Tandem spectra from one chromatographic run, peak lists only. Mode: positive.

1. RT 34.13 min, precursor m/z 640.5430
mz,intensity
640.542,100
373.326,74
623.518,60
285.279,59
624.516,56
316.294,50
431.384,48
391.337,43
638.502,33
315.301,31
303.276,24
299.296,23
573.558,21
329.335,20
624.651,18
286.287,18
371.223,17
474.230,17
627.479,17
290.288,16
435.218,16
622.538,16
638.715,16
385.283,15
637.408,15
304.130,15
289.254,14
331.286,14
341.334,11
455.326,10
625.557,10
374.329,9
392.249,9
389.312,9
579.467,9
637.652,9

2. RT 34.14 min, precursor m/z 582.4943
mz,intensity
582.494,100
329.304,29
285.281,11
301.275,6
330.307,6
435.361,5
286.285,4
331.301,3
475.404,3
279.187,2
111.117,1
302.270,1
565.473,1
315.182,1
359.307,1
476.404,1
117.087,1
477.394,1
389.364,1

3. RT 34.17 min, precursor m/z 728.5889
mz,intensity
685.433,100
686.441,51
728.589,39
687.439,16
726.464,11
301.268,4

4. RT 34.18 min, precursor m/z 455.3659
mz,intensity
455.369,100
453.356,15
360.724,3
316.198,3
311.261,3
102.131,3
370.246,2
283.185,2
418.878,2
397.230,2
297.150,2
314.196,2
350.085,1
453.033,1
284.241,1
445.992,1
411.915,1
170.006,1
353.917,1
452.912,1

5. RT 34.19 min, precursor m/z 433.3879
mz,intensity
277.158,100
298.129,100
378.406,92
309.142,86
433.393,86
293.209,82
102.077,80
415.254,78
395.286,75
263.202,69
418.333,63
391.308,59
414.355,59
416.341,55
388.270,53
367.229,41
183.117,31
390.925,31
394.750,31
422.313,22
349.270,20
415.886,20
416.669,20

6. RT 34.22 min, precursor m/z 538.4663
mz,intensity
538.470,100
315.289,69
316.291,15
373.331,13
536.607,7
257.249,4
299.301,4
131.108,4
125.127,4
317.296,3
264.260,3
321.266,3
283.266,3
130.159,3
282.280,3
331.200,3
333.314,2
327.230,2

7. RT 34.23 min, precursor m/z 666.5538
mz,intensity
664.452,100
663.465,60
439.192,50
608.391,42
383.137,40
289.235,38
607.394,37
327.071,34
552.337,30
384.135,27
145.122,27
551.317,24
496.263,18
328.094,16
311.296,13
649.522,13
385.165,13
650.521,12
609.392,12
495.262,12
440.211,9
285.277,8
361.289,8
664.652,7
471.187,6
323.738,6
329.090,6
301.218,6
131.070,5
553.327,5
411.363,5
648.419,5
609.547,5
664.075,5
505.401,4
506.415,4

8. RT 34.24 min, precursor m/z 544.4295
mz,intensity
544.425,100
542.462,4
541.549,3
355.131,2
536.933,2
259.162,2
542.721,2
376.289,2
287.192,2
414.251,2

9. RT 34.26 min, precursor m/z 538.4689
mz,intensity
538.467,100
315.290,94
316.303,17
373.329,17
131.105,12
257.248,10
333.293,8
536.590,8
536.408,5
275.252,4
317.289,3
521.445,3

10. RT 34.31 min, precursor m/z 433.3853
mz,intensity
431.344,100
304.198,43
393.291,42
362.275,36
390.327,32
110.055,27
317.234,27
389.275,25
334.258,24
358.361,23
416.229,23
319.282,21
346.266,21
417.339,18
346.023,16
365.323,15
290.175,14
334.749,13
392.007,10
389.957,9
431.024,9
297.323,8
296.287,7
311.170,5

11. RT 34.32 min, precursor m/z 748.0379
mz,intensity
745.577,100
341.345,73
729.557,51
739.021,40
728.547,30
264.185,30
495.256,29
463.254,28
664.434,28
603.401,28
400.311,26
386.370,25
133.095,23
606.523,22
276.151,21
283.174,21
298.741,20
252.154,20
663.451,20
421.238,19
256.992,19
293.701,19
487.328,18
569.327,18
317.705,17
327.755,17
334.777,17
618.427,17
731.527,17
448.784,17
375.191,16
393.799,16
385.352,16

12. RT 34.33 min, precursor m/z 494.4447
mz,intensity
492.450,100
270.306,34
477.440,26
283.173,24
364.298,23
261.127,22
491.429,20
329.349,20
267.173,20
356.262,18
301.283,18
312.160,18
415.351,18
118.086,17
306.208,17
422.258,17
352.314,16
93.123,16
284.268,16
283.268,16
325.313,16
359.241,15
492.232,15
336.264,14
446.236,14
459.369,14
299.263,14
318.212,13
393.351,12
382.328,11
434.290,11
440.281,11
478.342,11
492.922,10
450.291,10

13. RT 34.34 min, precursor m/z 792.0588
mz,intensity
130.159,100
131.165,6
101.066,4
383.152,3

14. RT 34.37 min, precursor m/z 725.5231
mz,intensity
685.437,100
663.453,30
686.446,30
341.336,24
355.790,21
723.519,21
353.220,17
711.566,16
385.372,16
133.085,15
439.189,15
717.005,15
664.457,14
495.263,14
336.244,13
687.449,12
309.213,11
276.155,11
327.195,11
665.463,10
722.620,10
719.965,10
326.291,9
331.175,9
590.858,9
345.217,9
285.221,9
342.351,9
421.239,8
440.224,8
607.405,8
722.462,8
295.690,8
343.087,8
557.429,8
317.701,8

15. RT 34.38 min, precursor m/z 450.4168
mz,intensity
448.394,100
433.382,92
434.372,50
299.300,43
435.358,33
407.372,33
101.092,31
302.318,30
270.131,29
123.076,28
251.183,28
300.297,28
348.297,28
107.087,25
109.093,25
322.266,24
419.364,23
338.268,21
398.340,21
412.091,21
278.187,21
246.733,20
297.304,20
368.169,20
416.282,20
127.144,19
371.266,19
240.059,18
437.320,18
126.146,18
226.281,17
337.251,16
280.122,15
420.354,13
448.042,13
296.283,11

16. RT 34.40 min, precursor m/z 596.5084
mz,intensity
329.298,100
579.475,57
594.586,48
387.344,30
330.311,26
271.259,20
310.314,20
285.269,20
580.503,19
347.300,17
342.340,15
511.676,15
594.382,13
277.211,13
344.248,13
419.217,13
581.501,12
522.449,12
438.385,12
404.087,11
395.309,11
518.419,11
451.328,10
341.404,10
401.281,10
579.671,10
490.267,10
583.439,10
375.321,9
399.331,9
304.822,9
307.160,9
483.388,9
317.188,9
327.156,9
563.380,9

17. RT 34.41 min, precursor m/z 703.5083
mz,intensity
663.445,100
355.788,49
383.143,47
439.207,44
701.505,42
573.399,38
540.458,36
700.557,35
353.211,32
385.358,32
685.517,30
377.206,28
372.260,27
336.758,26
358.760,26
560.368,21
377.803,21
342.335,20
495.251,19
325.264,18
341.336,18
683.534,17
639.374,17
697.968,17
336.270,16
355.071,16
354.269,16
664.458,16
696.511,16
277.221,16
547.345,16
695.992,16
315.283,15
695.041,15
441.321,15

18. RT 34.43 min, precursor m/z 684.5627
mz,intensity
684.559,100
665.452,6
682.556,5
667.527,5
403.346,5
668.533,4
341.338,4
415.243,4
385.366,3
301.264,3
295.187,3
488.218,3
345.284,3
443.294,3
384.119,3
255.144,3
361.303,2
461.383,2
664.475,2
421.344,2
404.352,2
439.198,2
497.250,2
611.308,2
321.740,2
133.082,2
480.204,2
533.465,2
546.346,2
599.331,2
610.354,2
264.195,2
391.105,2
588.429,2
601.896,2
678.429,2

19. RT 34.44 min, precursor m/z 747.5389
mz,intensity
745.573,100
744.587,51
729.559,44
265.157,40
341.340,37
133.089,34
547.344,34
727.579,32
274.173,30
117.092,29
369.357,28
389.252,28
746.024,28
399.228,25
421.236,25
459.258,25
341.220,24
740.463,22
318.205,22
354.236,21
299.733,21
395.227,21
101.059,20
702.392,20
730.595,20
696.479,19
327.259,18
548.341,18
347.296,18
385.349,18
732.528,18
293.198,18
102.125,17
276.154,17
330.185,17
399.801,17

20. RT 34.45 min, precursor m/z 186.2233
mz,intensity
130.165,100
102.124,24
118.961,20
132.088,8

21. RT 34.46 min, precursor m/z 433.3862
mz,intensity
431.372,100
347.240,71
121.015,41
278.224,36
335.252,35
332.164,33
281.164,33
389.337,33
285.276,32
415.263,31
421.366,30
267.230,29
333.237,29
419.383,29
322.280,27
369.226,26
292.205,25
359.210,23
398.354,19
407.122,12
429.782,10
295.232,9
310.350,9
358.228,9
244.004,8
428.904,8
395.270,7
290.261,6

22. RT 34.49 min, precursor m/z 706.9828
mz,intensity
663.437,100
341.332,58
704.546,55
495.274,47
664.446,41
336.259,36
455.323,30
276.151,29
297.314,29
385.367,29
551.301,27
655.330,26
697.463,22
342.345,22
347.184,21
101.052,21
358.269,21
117.087,20
432.274,19
523.365,18
439.200,18
355.805,18
701.379,18
380.815,17
265.181,17
617.392,17
133.086,16
380.272,15
333.198,15
334.196,14
336.752,14
332.153,14
398.251,13
421.237,13

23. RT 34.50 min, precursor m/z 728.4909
mz,intensity
726.562,100
725.559,71
133.082,60
712.568,51
686.423,42
685.419,27
421.248,25
117.084,21
342.337,19
341.342,19
711.558,18
529.334,16
593.837,16
507.334,15
325.320,15
717.012,15
298.178,14
348.269,14
719.486,14
314.267,14
526.350,13
679.912,13
306.732,13
582.832,13
356.917,12
380.290,12
356.290,12
311.293,12
358.266,12
400.314,12
290.173,12
548.347,12
377.217,11
491.429,11
726.000,11
358.775,11

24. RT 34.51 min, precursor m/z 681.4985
mz,intensity
663.451,100
341.341,69
495.259,62
133.091,51
679.480,46
385.360,40
678.508,35
607.390,32
667.543,29
546.835,25
130.167,24
535.451,23
664.455,22
265.172,22
333.190,19
293.188,19
383.123,19
327.079,18
356.288,18
440.190,18
443.315,18
297.309,18
538.826,17
416.272,17
375.196,17
673.979,17
252.155,17
276.156,16
325.760,16
415.254,16
496.277,16
117.092,16
473.400,16
314.246,16

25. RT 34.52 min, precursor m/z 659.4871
mz,intensity
533.443,100
534.449,61
657.513,33
641.495,33
515.365,27
133.091,26
459.288,26
341.332,25
309.195,21
327.200,20
358.255,19
380.292,18
338.247,18
439.194,18
642.493,17
495.253,16
650.951,16
463.243,15
640.489,15
375.185,14
530.381,14
579.480,14
401.246,14
573.382,13
275.139,12
297.239,12
356.299,12
517.406,12
623.407,11
385.377,11
419.233,11
292.230,11
615.409,11
622.480,11
639.346,11
343.279,11

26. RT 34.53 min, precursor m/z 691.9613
mz,intensity
689.517,100
291.220,4
526.236,3

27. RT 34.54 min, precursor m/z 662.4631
mz,intensity
341.348,100
385.369,89
653.447,71
333.179,66
377.229,63
485.361,58
527.316,57
276.148,56
660.501,56
458.327,47
111.123,46
439.213,45
459.291,45
547.330,39
342.323,39
535.442,37
254.137,36
343.310,35
530.356,35
607.377,35
430.418,33
133.085,32
283.314,32
643.783,32
320.689,31

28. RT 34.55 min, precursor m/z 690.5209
mz,intensity
690.521,100
688.518,11
291.208,5
341.333,5
503.295,5
566.439,5
397.231,5
255.225,4
302.193,4
467.101,4
251.178,4
306.113,4
492.257,4
430.281,4
487.308,4
273.198,4
477.271,4
687.581,3
416.239,3
327.267,3
684.067,3
117.084,3
262.207,3
331.203,3
671.491,3
325.697,3
478.483,3
673.521,3
389.200,3
677.570,3
102.129,3
306.245,3
529.399,3
541.396,3
269.257,3
313.308,3

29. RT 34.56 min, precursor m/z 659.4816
mz,intensity
341.343,100
385.368,82
276.153,74
133.087,60
534.448,47
533.447,46
659.483,34
653.939,34
377.216,31
353.217,29
336.263,29
287.168,28
327.194,27
657.539,25
657.393,24
485.279,24
459.283,23
309.186,23
457.326,22
613.344,21
397.245,21
265.168,20
342.339,20
305.157,18
642.484,17
578.485,17
117.094,16
111.115,16
651.478,16
355.247,15

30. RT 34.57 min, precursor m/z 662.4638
mz,intensity
662.471,100
341.350,50
660.653,43
297.320,40
377.218,37
421.231,36
336.252,34
459.288,33
659.971,33
133.092,33
254.136,33
380.783,32
660.463,30
397.242,29
327.185,28
533.442,27
378.207,26
513.363,25
430.269,24
516.340,24
657.364,23
265.150,23
276.148,23
314.237,22
358.774,22
613.334,22
387.375,22
447.388,22
659.453,21
295.684,21
358.251,20
525.320,19
528.312,19
455.332,18

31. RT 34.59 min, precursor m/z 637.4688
mz,intensity
634.436,100
623.488,91
635.469,90
341.333,88
634.609,81
133.100,79
385.353,60
618.441,60
386.364,57
628.939,55
309.181,54
608.358,52
399.271,48
299.317,46
117.088,45
333.196,44
397.237,41
311.156,37
317.694,37
421.232,37
525.315,36
635.635,36
262.241,35
409.314,35
343.321,34
355.780,33
633.487,33
254.154,33
437.346,32
314.758,31
526.283,31

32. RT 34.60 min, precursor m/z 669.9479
mz,intensity
529.363,100
655.503,85
656.516,61
403.232,60
467.097,50
341.343,49
325.308,49
468.109,48
530.390,48
667.627,43
361.104,41
459.280,36
262.143,34
411.291,34
261.222,33
313.209,29
341.868,28
405.320,28
107.051,27
311.296,27
133.100,27
289.254,27
476.337,25
576.443,25
583.259,25
418.244,24
302.216,23
355.197,23
573.413,23
653.507,23
331.199,23
353.206,23
409.232,23
297.315,22
375.248,22
460.280,22

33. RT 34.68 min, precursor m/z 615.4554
mz,intensity
341.343,100
385.367,47
483.276,41
613.347,40
309.190,39
353.217,37
415.248,33
342.347,30
613.496,28
333.198,25
483.763,23
595.473,23
276.168,22
297.310,22
377.224,22
591.353,22
402.291,21
371.244,21
254.142,21
499.398,21
372.233,20
95.077,20
359.214,20
283.170,20
606.923,19
311.202,19
547.315,19
485.317,18

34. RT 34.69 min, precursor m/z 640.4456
mz,intensity
385.371,100
341.342,54
623.498,48
276.157,31
265.170,28
631.432,28
353.218,27
331.178,27
638.603,25
419.231,25
297.313,24
301.272,24
637.987,23
314.239,22
613.346,20
377.206,20
494.321,18
529.354,18
333.187,18
97.098,17
283.167,17
305.159,17
469.365,17
557.444,16
421.239,16
295.695,15
430.376,15
111.118,14
252.186,14
485.304,14

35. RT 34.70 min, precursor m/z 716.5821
mz,intensity
130.160,100
573.395,75
699.544,41
700.536,27
574.403,16
131.161,14
586.430,14
587.427,9
714.540,8
147.080,8
418.243,8
291.227,7
335.270,6
121.069,6
447.259,6
283.257,6
503.335,6
559.375,5
362.181,5
475.301,5
575.361,5
672.407,5
699.769,5
262.113,5
448.264,5
465.323,4
278.194,4
581.386,4
281.216,4
353.217,4
636.341,4
397.333,4
418.359,4
713.982,4
461.395,4
531.345,4

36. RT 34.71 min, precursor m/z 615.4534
mz,intensity
377.219,100
613.330,99
117.090,98
133.087,90
385.372,73
341.342,64
353.213,63
283.167,53
421.242,49
612.640,49
276.150,45
297.313,44
380.279,44
283.248,42
327.201,41
491.421,37
472.773,35
564.340,35
480.764,34
333.185,32
485.298,31
343.343,30

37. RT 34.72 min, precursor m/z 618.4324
mz,intensity
341.344,100
616.456,66
613.344,55
615.440,48
441.276,37
117.089,37
375.185,35
353.215,33
314.740,33
333.192,32
133.079,29
342.345,29
547.323,29
513.384,28
397.251,27
481.308,26
336.245,25
601.469,23

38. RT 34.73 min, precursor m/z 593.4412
mz,intensity
591.543,100
341.344,98
377.218,97
353.215,95
579.481,66
591.432,66
547.317,57
386.379,56
329.312,55
130.156,54
117.088,53
310.312,50
300.290,46
587.396,46
314.264,45
429.388,44
590.440,43
89.055,42
385.397,40
254.130,40
299.292,40
441.285,40
355.241,39
567.335,38
569.319,37
580.481,37
283.263,36
371.222,36
397.247,36
451.764,36
137.095,36
336.311,36

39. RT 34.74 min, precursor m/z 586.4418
mz,intensity
586.443,100
583.493,99
306.124,95
584.488,77
530.384,74
362.194,54
441.316,53
315.180,52
531.375,50
419.152,27
130.161,25
443.326,25
371.243,21
363.174,17
474.318,15
442.307,15
285.267,14
522.439,14
476.315,13
291.222,13
418.277,12
372.973,11
539.216,11
571.432,11
117.084,10
313.239,10
430.316,10
400.219,10
486.480,10
109.097,10
111.090,10
373.091,9
476.416,9
250.061,8
317.226,8
462.257,8

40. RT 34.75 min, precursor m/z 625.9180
mz,intensity
485.346,100
359.206,25
611.480,20
586.450,17
486.349,16
623.454,12
353.209,10
612.481,8
121.060,8
362.191,8
385.373,8
471.325,8
273.215,8
415.253,8
133.094,7
622.511,7
331.223,6
306.148,6
130.161,5
393.200,5
259.181,5
262.131,5
300.324,5
595.907,5
327.287,5
423.317,5
436.295,5
624.385,5
285.260,4
471.426,4
165.081,4
608.529,4
455.751,4
311.201,4
461.273,4
496.443,4

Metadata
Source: Bacillus
Acquired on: micrOTOF-Q II
Extract: ethyl acetate
Setting: marine, Antarctica
Method: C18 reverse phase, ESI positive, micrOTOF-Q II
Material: bacterial culture extract
Medium: A1 liquid medium
Insecticidal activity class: C
Title: Dataset Creation from GNPS Molcular Networking
